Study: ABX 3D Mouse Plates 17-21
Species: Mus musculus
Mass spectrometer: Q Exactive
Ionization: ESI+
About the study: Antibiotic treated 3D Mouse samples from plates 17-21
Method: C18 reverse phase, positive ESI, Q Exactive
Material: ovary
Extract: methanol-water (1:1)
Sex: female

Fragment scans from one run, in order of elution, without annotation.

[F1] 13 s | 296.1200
peak;peak_mz;Intensity
1;86.097;0.184
2;104.107;1.000
3;105.110;0.028
4;236.992;0.240

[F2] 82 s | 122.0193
peak;peak_mz;Intensity
1;54.971;0.007
2;59.891;0.006
3;60.987;0.014
4;62.929;0.021
5;78.997;0.054
6;80.945;0.011
7;84.960;0.110
8;85.932;0.009
9;97.008;0.242
10;99.003;0.045
11;104.009;0.035
12;116.966;0.021
13;120.024;0.012
14;122.019;1.000

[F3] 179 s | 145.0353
peak;peak_mz;Intensity
1;62.930;0.054
2;78.997;0.025
3;84.960;0.142
4;97.008;0.072
5;103.956;0.027
6;104.009;0.033
7;120.965;0.036
8;121.966;0.264
9;122.019;1.000
10;122.965;0.025
11;126.956;0.039
12;145.035;0.030

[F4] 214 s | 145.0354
peak;peak_mz;Intensity
1;60.987;0.024
2;62.930;0.073
3;78.997;0.023
4;84.960;0.130
5;97.008;0.075
6;103.956;0.049
7;104.009;0.034
8;120.965;0.062
9;121.966;0.320
10;122.019;1.000
11;122.965;0.030
12;126.955;0.035

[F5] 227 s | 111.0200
peak;peak_mz;Intensity
1;55.935;0.112
2;68.963;0.041
3;69.934;0.289
4;70.942;0.311
5;70.958;0.804
6;77.999;0.050
7;87.004;0.280
8;88.004;1.000
9;88.953;0.098
10;88.968;0.256
11;89.002;0.183
12;97.010;0.388
13;98.007;0.091
14;106.979;0.021

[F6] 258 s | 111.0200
peak;peak_mz;Intensity
1;55.935;0.117
2;68.963;0.041
3;69.934;0.249
4;70.942;0.229
5;70.958;0.739
6;77.999;0.056
7;87.004;0.338
8;88.004;1.000
9;88.953;0.069
10;88.968;0.269
11;89.002;0.164
12;90.948;0.041
13;97.010;0.449
14;98.007;0.067

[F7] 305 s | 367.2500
peak;peak_mz;Intensity
1;138.055;0.157
2;146.991;0.037
3;152.003;0.030
4;180.015;0.034
5;367.246;1.000

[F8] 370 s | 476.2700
peak;peak_mz;Intensity
1;79.075;0.067
2;97.890;0.070
3;103.996;0.055
4;119.892;0.065
5;313.273;0.349
6;415.222;0.140
7;433.232;1.000
8;434.232;0.077

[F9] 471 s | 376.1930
peak;peak_mz;Intensity
1;55.935;0.031
2;72.938;0.034
3;90.948;0.032
4;283.114;0.032
5;331.136;0.062
6;333.151;0.162
7;334.163;0.122
8;335.166;1.000
9;336.170;0.107
10;353.179;0.028

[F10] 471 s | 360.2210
peak;peak_mz;Intensity
1;82.975;0.024
2;150.018;0.024
3;151.137;0.021
4;219.204;0.024
5;319.194;1.000
6;320.197;0.124
7;337.205;0.763
8;338.210;0.036

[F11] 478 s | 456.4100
peak;peak_mz;Intensity
1;61.922;0.060
2;70.025;0.053
3;85.029;1.000
4;220.919;0.074
5;456.405;0.312

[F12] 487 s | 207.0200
peak;peak_mz;Intensity
1;115.964;1.000
2;116.973;0.042
3;133.975;0.235
4;156.991;0.034
5;165.991;0.063
6;184.001;0.101

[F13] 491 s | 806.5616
peak;peak_mz;Intensity
1;86.097;0.184
2;93.099;0.042
3;102.031;0.041
4;118.878;0.042
5;146.982;0.239
6;184.073;1.000

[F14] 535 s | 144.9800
peak;peak_mz;Intensity
1;62.929;0.197
2;103.956;0.124
3;120.965;0.024
4;121.966;1.000
5;144.982;0.040

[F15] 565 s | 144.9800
peak;peak_mz;Intensity
1;62.929;0.211
2;103.956;0.113
3;121.966;1.000
4;144.982;0.039

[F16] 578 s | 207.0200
peak;peak_mz;Intensity
1;115.964;1.000
2;116.972;0.047
3;133.975;0.288
4;165.991;0.059
5;184.001;0.105

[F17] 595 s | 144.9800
peak;peak_mz;Intensity
1;62.929;0.185
2;103.956;0.131
3;121.966;1.000
4;144.982;0.034

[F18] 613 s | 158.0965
peak;peak_mz;Intensity
1;90.977;0.382
2;102.092;0.073
3;117.960;0.104
4;158.096;1.000

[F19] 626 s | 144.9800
peak;peak_mz;Intensity
1;62.929;0.209
2;103.956;0.118
3;121.966;1.000
4;144.982;0.044

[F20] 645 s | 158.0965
peak;peak_mz;Intensity
1;53.904;0.038
2;90.977;0.480
3;142.856;0.046
4;158.097;1.000

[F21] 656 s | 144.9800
peak;peak_mz;Intensity
1;62.929;0.188
2;103.955;0.130
3;121.966;1.000
4;144.982;0.050

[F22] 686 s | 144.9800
peak;peak_mz;Intensity
1;62.929;0.195
2;103.955;0.114
3;121.966;1.000
4;144.982;0.037
